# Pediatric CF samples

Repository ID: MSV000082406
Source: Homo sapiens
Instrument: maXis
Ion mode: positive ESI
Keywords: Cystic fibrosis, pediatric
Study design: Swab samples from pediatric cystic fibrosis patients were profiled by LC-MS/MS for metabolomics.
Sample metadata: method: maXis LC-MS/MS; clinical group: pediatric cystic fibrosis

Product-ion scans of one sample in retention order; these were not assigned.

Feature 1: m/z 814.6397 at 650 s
117.0915 [17]
175.1333 [21]
278.2433 [18]
283.2586 [33]
296.2572 [16]
337.1005 [27]
499.3740 [48]
634.5685 [29]
635.5811 [23]
652.5799 [34]
743.6097 [14]
811.6191 [59]
812.6254 [50]
814.6440 [100]

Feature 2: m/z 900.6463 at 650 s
115.0772 [28]
117.0891 [28]
175.1308 [45]
186.1231 [31]
215.1420 [39]
235.1572 [34]
291.2138 [34]
302.2060 [30]
764.5549 [30]
896.7499 [27]
897.6863 [34]
897.7167 [36]
898.6812 [42]
900.6463 [100]

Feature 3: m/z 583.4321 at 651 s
117.0723 [5]
119.0860 [4]
149.1309 [4]
151.1119 [3]
259.1692 [6]
283.1783 [4]
299.1619 [100]
300.1660 [13]
301.1747 [13]
313.2112 [3]
327.1890 [8]
329.2035 [5]
581.4799 [5]
583.4297 [73]

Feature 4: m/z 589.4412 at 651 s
199.1678 [7]
259.1658 [2]
279.2382 [3]
303.1525 [3]
303.1972 [5]
305.1719 [100]
306.1753 [23]
307.1792 [6]
319.1921 [5]
443.3421 [7]
485.3694 [3]
587.4583 [5]
587.5464 [7]
589.4410 [18]

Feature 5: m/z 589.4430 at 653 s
107.0907 [4]
147.1162 [3]
199.1683 [13]
283.2615 [4]
303.1582 [6]
303.1909 [14]
304.1912 [6]
305.1707 [100]
305.2605 [3]
306.1771 [25]
307.1706 [4]
587.4424 [8]
587.5506 [14]
589.4428 [24]

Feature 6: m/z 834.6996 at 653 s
133.1020 [7]
175.1311 [7]
227.1292 [10]
309.2798 [100]
310.2777 [34]
311.2812 [9]
634.5763 [10]
764.5654 [72]
765.5613 [26]
831.5760 [8]
831.6423 [8]
832.6492 [8]
832.6946 [10]
834.7056 [36]

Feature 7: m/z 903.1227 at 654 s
157.1208 [28]
175.1313 [39]
186.1229 [35]
233.1743 [26]
244.1645 [30]
273.1862 [28]
389.2558 [31]
563.3735 [36]
621.4165 [31]
679.4586 [24]
900.1461 [47]
900.6415 [74]
901.1488 [52]
903.1258 [100]

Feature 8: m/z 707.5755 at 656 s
125.0605 [4]
139.0750 [4]
249.1506 [5]
265.1411 [6]
309.2806 [8]
311.2924 [23]
312.2899 [9]
365.1342 [67]
366.1374 [31]
427.2427 [5]
643.4240 [11]
704.5174 [9]
705.5207 [13]
707.5780 [100]

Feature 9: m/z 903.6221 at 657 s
117.0900 [36]
175.1311 [34]
186.1234 [42]
215.1430 [41]
233.1750 [44]
273.1834 [42]
447.2921 [35]
505.3407 [33]
621.4186 [37]
737.4985 [30]
900.1412 [49]
900.6456 [74]
901.1440 [54]
903.6293 [100]

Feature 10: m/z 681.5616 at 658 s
185.1277 [3]
283.2608 [7]
284.2640 [5]
337.1026 [17]
343.2233 [3]
361.2441 [2]
362.2428 [3]
365.1358 [42]
366.1373 [13]
399.2146 [5]
401.2272 [17]
678.5462 [3]
679.5414 [13]
681.5602 [100]

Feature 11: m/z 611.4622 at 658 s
139.0729 [8]
151.1091 [7]
161.0594 [7]
173.1306 [7]
233.1134 [11]
327.1916 [100]
328.1982 [7]
329.2052 [85]
330.2164 [16]
447.2953 [10]
609.4090 [79]
609.4921 [27]
609.7487 [58]
611.4633 [99]

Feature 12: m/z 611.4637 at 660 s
149.0955 [6]
327.1899 [37]
328.1955 [12]
329.1685 [6]
329.2075 [100]
330.2090 [17]
380.7464 [8]
563.3701 [9]
608.4850 [8]
608.5197 [8]
609.4109 [46]
609.5082 [11]
609.7432 [41]
611.4642 [48]

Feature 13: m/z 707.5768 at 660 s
147.1136 [5]
151.1136 [6]
227.1972 [6]
263.1202 [5]
310.2808 [8]
311.2903 [28]
312.2955 [6]
365.1342 [73]
366.1405 [17]
391.2306 [5]
427.2350 [4]
704.5041 [10]
705.5248 [14]
707.5776 [100]

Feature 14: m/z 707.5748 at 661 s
175.1062 [4]
207.1335 [4]
245.1526 [4]
293.1793 [5]
309.2754 [6]
311.2919 [29]
312.2944 [7]
315.2373 [4]
365.1361 [71]
366.1412 [11]
367.1349 [5]
704.5174 [4]
705.5287 [12]
707.5762 [100]

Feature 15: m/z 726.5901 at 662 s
117.0896 [12]
233.1756 [10]
380.2349 [10]
389.2481 [13]
438.2855 [9]
467.3075 [8]
496.3245 [10]
505.3309 [9]
563.3784 [8]
622.4246 [8]
679.4597 [9]
723.5707 [38]
724.5760 [23]
726.5914 [100]

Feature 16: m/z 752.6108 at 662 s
135.1154 [6]
178.1183 [5]
207.1020 [5]
227.1991 [48]
228.2179 [6]
274.2468 [4]
309.2769 [8]
311.2972 [11]
312.2939 [6]
335.2305 [5]
469.2932 [5]
749.5858 [6]
750.6030 [5]
752.6055 [100]

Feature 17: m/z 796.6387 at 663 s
109.1062 [5]
177.1116 [6]
227.1983 [100]
228.2030 [12]
277.2173 [8]
311.2866 [6]
337.0981 [5]
338.1025 [6]
792.5828 [6]
793.4832 [5]
793.5470 [6]
794.5488 [5]
794.6205 [6]
796.6429 [56]

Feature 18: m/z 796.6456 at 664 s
135.1165 [4]
141.1650 [3]
175.1286 [5]
223.1149 [4]
227.1991 [100]
228.2032 [11]
232.1375 [5]
311.2911 [4]
618.5802 [3]
793.5391 [5]
793.6030 [7]
794.5524 [4]
794.6843 [4]
796.6356 [35]

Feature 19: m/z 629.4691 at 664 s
151.1098 [22]
233.0743 [50]
234.0780 [16]
283.2628 [100]
307.2683 [14]
319.1897 [43]
343.1884 [17]
345.2018 [28]
347.2248 [17]
371.2559 [14]
373.2302 [16]
373.2600 [13]
627.4694 [29]
629.4705 [81]

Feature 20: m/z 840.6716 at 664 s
117.0922 [14]
177.1116 [18]
191.1033 [10]
227.1988 [100]
228.2025 [26]
233.1684 [9]
271.2285 [12]
311.2894 [13]
554.3524 [8]
583.3906 [8]
837.6497 [13]
838.5535 [8]
838.6573 [9]
840.6636 [66]

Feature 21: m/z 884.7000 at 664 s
123.0392 [10]
183.2093 [9]
221.1368 [9]
227.1987 [100]
228.2018 [36]
233.1117 [11]
271.2521 [7]
305.1328 [9]
315.2957 [8]
881.6162 [18]
881.6722 [30]
882.6106 [8]
882.6903 [16]
884.7032 [50]

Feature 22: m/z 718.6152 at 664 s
115.0754 [5]
117.0915 [5]
175.1315 [5]
233.1727 [3]
283.2609 [100]
284.2654 [10]
285.2662 [2]
307.2605 [18]
308.2660 [3]
323.2632 [3]
389.2434 [4]
505.3323 [4]
563.3717 [3]
715.5374 [3]

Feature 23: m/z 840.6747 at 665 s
95.0857 [5]
113.1307 [5]
117.0940 [6]
133.0872 [10]
177.1120 [5]
227.1997 [100]
228.1991 [26]
271.2566 [5]
283.2640 [8]
365.1309 [7]
837.5701 [12]
837.6244 [8]
838.6309 [6]
840.6700 [38]

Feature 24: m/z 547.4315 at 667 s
137.0954 [4]
159.1140 [5]
217.1221 [6]
233.0831 [4]
233.1128 [27]
235.1309 [100]
236.1310 [7]
261.1441 [13]
269.0626 [4]
289.1809 [6]
446.3881 [5]
545.3482 [4]
545.4183 [28]
547.4332 [26]

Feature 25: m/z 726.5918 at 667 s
157.0982 [9]
262.2529 [9]
285.2727 [11]
342.2168 [8]
409.2611 [10]
438.2871 [13]
438.7908 [9]
447.2894 [9]
505.3328 [12]
621.4107 [9]
679.4576 [8]
723.5729 [63]
724.5794 [31]
726.5966 [100]

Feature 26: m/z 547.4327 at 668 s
124.0909 [6]
157.0992 [9]
163.1148 [6]
177.0836 [7]
213.1098 [7]
233.0718 [6]
233.1137 [21]
235.1274 [100]
261.1470 [13]
263.1564 [8]
338.1659 [6]
545.4182 [28]
545.5012 [6]
547.4348 [30]

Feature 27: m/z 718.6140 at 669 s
115.0750 [3]
133.0856 [6]
175.1346 [3]
245.2247 [3]
283.2617 [100]
284.2675 [17]
307.2603 [21]
308.2635 [2]
323.2560 [8]
563.3684 [3]
621.4215 [2]
622.4213 [4]
715.5135 [4]
715.5615 [3]

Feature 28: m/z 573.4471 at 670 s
131.0879 [3]
261.1444 [100]
262.1222 [3]
262.1466 [16]
274.1499 [3]
287.1609 [4]
289.1758 [15]
291.1873 [4]
317.2077 [4]
337.0984 [9]
365.1397 [3]
411.3570 [14]
571.4302 [5]
573.4454 [50]

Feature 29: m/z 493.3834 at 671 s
91.0446 [6]
149.0957 [13]
157.0052 [6]
174.1349 [7]
221.1575 [10]
237.0489 [6]
269.1328 [15]
337.1160 [6]
381.2570 [91]
382.2631 [16]
384.2680 [7]
453.3892 [7]
461.4210 [8]
493.3798 [100]

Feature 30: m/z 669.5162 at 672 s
111.0825 [9]
321.2364 [9]
323.2528 [6]
325.1949 [8]
365.1359 [9]
383.2186 [11]
385.2329 [38]
387.2187 [13]
387.2524 [17]
411.2476 [6]
666.4566 [7]
666.5609 [15]
667.5045 [23]
669.5204 [100]

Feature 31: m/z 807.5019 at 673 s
283.2614 [8]
307.2607 [4]
309.2854 [2]
323.2604 [2]
337.1032 [29]
338.1079 [7]
381.2648 [5]
493.3855 [100]
494.3873 [29]
495.3875 [4]
496.3876 [2]
803.6096 [2]
804.5947 [2]
805.5903 [2]

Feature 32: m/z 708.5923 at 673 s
89.0571 [3]
104.0582 [3]
133.1021 [3]
227.1682 [4]
227.2000 [100]
228.2027 [13]
229.2005 [3]
311.2951 [9]
312.2942 [7]
365.1355 [39]
366.1384 [18]
454.3081 [3]
705.5298 [5]
708.5825 [42]

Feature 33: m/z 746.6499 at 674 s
133.0865 [3]
184.0687 [2]
309.2779 [100]
310.2810 [15]
311.2898 [8]
438.2874 [5]
438.7878 [3]
547.4145 [2]
676.5804 [2]
743.5422 [3]
744.1623 [3]
744.5485 [5]
744.8422 [14]
746.6531 [4]

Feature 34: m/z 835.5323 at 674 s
227.2046 [4]
309.2773 [7]
311.2970 [3]
365.1334 [85]
366.1368 [14]
367.1426 [4]
381.2657 [4]
493.3848 [100]
494.3889 [34]
547.4182 [3]
765.5508 [4]
831.6389 [4]
832.6824 [3]
833.5900 [8]

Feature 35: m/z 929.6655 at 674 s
115.0761 [24]
117.0908 [32]
175.1304 [29]
186.1239 [27]
233.1738 [32]
244.1634 [41]
291.2151 [43]
302.2099 [31]
585.4396 [31]
679.4683 [27]
926.6822 [39]
927.1877 [43]
927.6793 [39]
929.6580 [100]

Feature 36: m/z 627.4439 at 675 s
117.0901 [32]
157.1034 [24]
159.1196 [19]
175.1300 [21]
185.1166 [23]
307.2574 [42]
331.2075 [33]
371.2392 [19]
389.2485 [27]
447.2931 [40]
505.3311 [56]
563.3810 [28]
621.4214 [29]
625.4974 [100]

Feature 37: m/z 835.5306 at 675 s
141.1604 [6]
153.1302 [8]
309.2773 [22]
310.2796 [6]
365.1323 [66]
366.1375 [18]
493.3845 [100]
494.3868 [23]
495.3973 [6]
764.5687 [11]
831.6631 [5]
832.6490 [12]
833.6603 [7]
833.7250 [7]

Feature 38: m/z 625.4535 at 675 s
115.0783 [30]
117.0882 [52]
175.1313 [33]
186.1253 [62]
233.1727 [64]
323.2556 [32]
389.2542 [50]
423.3552 [31]
447.2933 [100]
505.3280 [64]
563.3846 [71]
621.4235 [93]
623.4660 [46]
623.4978 [55]

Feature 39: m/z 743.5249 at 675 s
115.0741 [23]
117.0913 [16]
157.1228 [28]
175.1333 [26]
233.1729 [36]
309.2785 [100]
310.2820 [16]
437.2809 [12]
563.3742 [16]
679.4607 [15]
739.5709 [13]
740.5850 [13]
741.5538 [43]
743.5159 [21]

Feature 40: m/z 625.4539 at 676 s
115.0731 [45]
117.0898 [70]
157.1034 [42]
175.1311 [84]
233.1753 [40]
291.2169 [52]
389.2487 [100]
447.2898 [75]
505.3318 [52]
561.3598 [36]
563.3777 [59]
621.4123 [53]
623.4553 [41]
623.5011 [50]

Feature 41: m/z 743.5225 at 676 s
117.0935 [14]
175.1320 [15]
233.1745 [13]
291.2207 [17]
309.2761 [100]
389.2466 [14]
409.2623 [14]
438.2824 [14]
562.5154 [17]
621.4152 [17]
737.5008 [20]
740.5834 [13]
741.5324 [44]
741.6129 [15]

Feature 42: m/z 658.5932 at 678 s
177.1090 [5]
249.1084 [7]
309.2756 [100]
310.2809 [23]
311.2917 [28]
312.2986 [6]
345.1982 [21]
345.2382 [8]
347.2116 [6]
373.2301 [14]
374.2273 [6]
375.2126 [20]
403.2334 [8]
656.4900 [19]

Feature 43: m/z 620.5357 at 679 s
133.1017 [7]
151.1115 [11]
175.1116 [7]
175.1429 [5]
227.1988 [100]
228.2050 [15]
233.1725 [10]
269.2445 [9]
283.2608 [6]
307.1852 [28]
308.1948 [7]
447.2864 [6]
617.4852 [9]
618.4557 [7]

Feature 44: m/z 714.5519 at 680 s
123.0429 [7]
283.2612 [7]
307.2617 [15]
323.2532 [10]
401.2288 [9]
427.2433 [5]
430.2674 [7]
431.2736 [8]
458.2971 [5]
487.3727 [5]
711.5294 [17]
712.5241 [5]
712.5844 [8]
714.5560 [100]

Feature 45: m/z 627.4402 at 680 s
115.0735 [13]
117.0905 [16]
157.1195 [14]
175.1313 [20]
186.1253 [13]
233.1708 [20]
307.2648 [17]
380.2437 [18]
389.2501 [17]
447.2921 [38]
505.3365 [28]
563.3749 [25]
621.4091 [16]
625.4928 [100]

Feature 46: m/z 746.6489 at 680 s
117.0915 [5]
309.2765 [100]
310.2812 [22]
311.2890 [18]
312.2935 [5]
496.3304 [5]
621.4148 [4]
737.5007 [6]
738.4991 [4]
743.5270 [4]
744.1833 [5]
744.5865 [6]
744.8371 [11]
746.6511 [5]

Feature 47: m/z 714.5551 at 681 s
175.1357 [7]
207.1381 [6]
307.2621 [7]
323.2524 [24]
399.2317 [5]
401.2292 [12]
403.2435 [6]
404.2487 [5]
427.2430 [8]
431.2701 [5]
711.5203 [16]
712.5211 [9]
712.5602 [9]
714.5567 [100]

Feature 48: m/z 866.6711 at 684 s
175.1313 [7]
177.1106 [7]
177.1640 [10]
283.2657 [13]
297.2771 [9]
327.2853 [10]
339.3241 [10]
527.4056 [8]
862.5911 [8]
862.7337 [10]
863.6174 [10]
863.6857 [19]
864.6493 [19]
866.6667 [100]

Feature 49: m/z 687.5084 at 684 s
163.1090 [6]
283.2599 [10]
301.1718 [8]
317.1714 [7]
377.2235 [6]
401.2286 [100]
402.2272 [21]
403.2387 [14]
418.3410 [5]
683.5671 [5]
684.4831 [9]
684.5661 [8]
685.4984 [85]
687.5098 [38]

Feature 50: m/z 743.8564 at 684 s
115.0746 [19]
117.0895 [38]
175.1314 [37]
233.1730 [30]
309.2786 [100]
310.2810 [25]
389.2442 [20]
438.2864 [19]
447.2954 [23]
505.3289 [19]
563.3776 [21]
621.4164 [20]
679.4599 [24]
741.5693 [48]

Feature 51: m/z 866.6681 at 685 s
140.0663 [9]
283.2594 [22]
284.2592 [11]
297.2758 [10]
365.1450 [9]
366.1373 [11]
527.3851 [10]
555.4169 [12]
581.4199 [13]
748.5768 [9]
863.6736 [17]
864.6743 [17]
864.7292 [12]
866.6724 [100]

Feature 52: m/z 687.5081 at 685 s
284.2597 [7]
309.2740 [7]
318.1663 [6]
375.2146 [13]
387.2428 [6]
400.2153 [6]
401.2266 [97]
402.2364 [14]
403.2411 [17]
405.2179 [8]
684.4936 [8]
684.5617 [13]
685.4969 [100]
687.5120 [45]

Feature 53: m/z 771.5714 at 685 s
89.0516 [11]
175.1298 [14]
317.1989 [12]
337.1010 [14]
485.2835 [23]
487.3011 [40]
488.3021 [22]
643.4594 [11]
745.4988 [12]
767.6010 [14]
768.6036 [26]
769.5687 [93]
769.6203 [86]
771.5726 [100]

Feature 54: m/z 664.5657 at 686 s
95.0859 [2]
107.0838 [2]
159.1165 [2]
177.1126 [2]
199.1487 [2]
227.1992 [100]
228.2037 [14]
283.2580 [3]
325.1982 [2]
365.1353 [2]
383.2178 [7]
384.2232 [2]
661.5040 [2]
664.5566 [23]

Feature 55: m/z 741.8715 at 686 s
117.0902 [90]
137.1070 [43]
157.1208 [39]
175.1317 [96]
186.1224 [48]
233.1743 [100]
309.2755 [42]
389.2483 [44]
447.2905 [39]
505.3367 [56]
679.4554 [48]
737.4966 [52]
738.5082 [42]
739.5802 [62]

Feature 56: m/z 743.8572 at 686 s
117.0902 [42]
157.1240 [30]
175.1324 [48]
186.1227 [27]
215.1452 [34]
233.1766 [43]
309.2765 [100]
389.2500 [28]
409.2625 [24]
447.2906 [62]
680.4557 [25]
737.4988 [30]
741.5328 [32]
741.5613 [34]

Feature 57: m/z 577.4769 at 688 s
125.0560 [6]
133.1006 [8]
137.0954 [7]
165.0923 [7]
183.1007 [14]
227.1991 [100]
228.2009 [12]
291.1918 [5]
319.2242 [15]
321.2348 [8]
337.1020 [8]
574.4390 [8]
575.4646 [17]
577.4736 [73]

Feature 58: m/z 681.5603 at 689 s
151.1107 [4]
261.1473 [4]
267.1566 [4]
279.1587 [3]
284.2707 [4]
337.1036 [23]
338.1094 [4]
361.2362 [7]
362.2404 [3]
365.1344 [50]
366.1375 [9]
401.2281 [23]
679.5487 [10]
681.5608 [100]

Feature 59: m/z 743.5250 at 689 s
115.0768 [42]
117.0911 [48]
157.1232 [49]
175.1316 [90]
186.1240 [32]
233.1753 [60]
309.2809 [100]
447.2882 [48]
505.3313 [31]
563.3716 [43]
679.4578 [39]
737.5038 [53]
741.5479 [45]
743.5347 [68]

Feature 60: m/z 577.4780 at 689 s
105.0725 [6]
133.0977 [10]
165.0891 [10]
183.1040 [11]
195.1165 [5]
227.1992 [100]
228.2027 [25]
259.1718 [6]
261.1060 [5]
319.2214 [26]
321.2391 [8]
337.1081 [12]
575.4622 [35]
577.4791 [35]
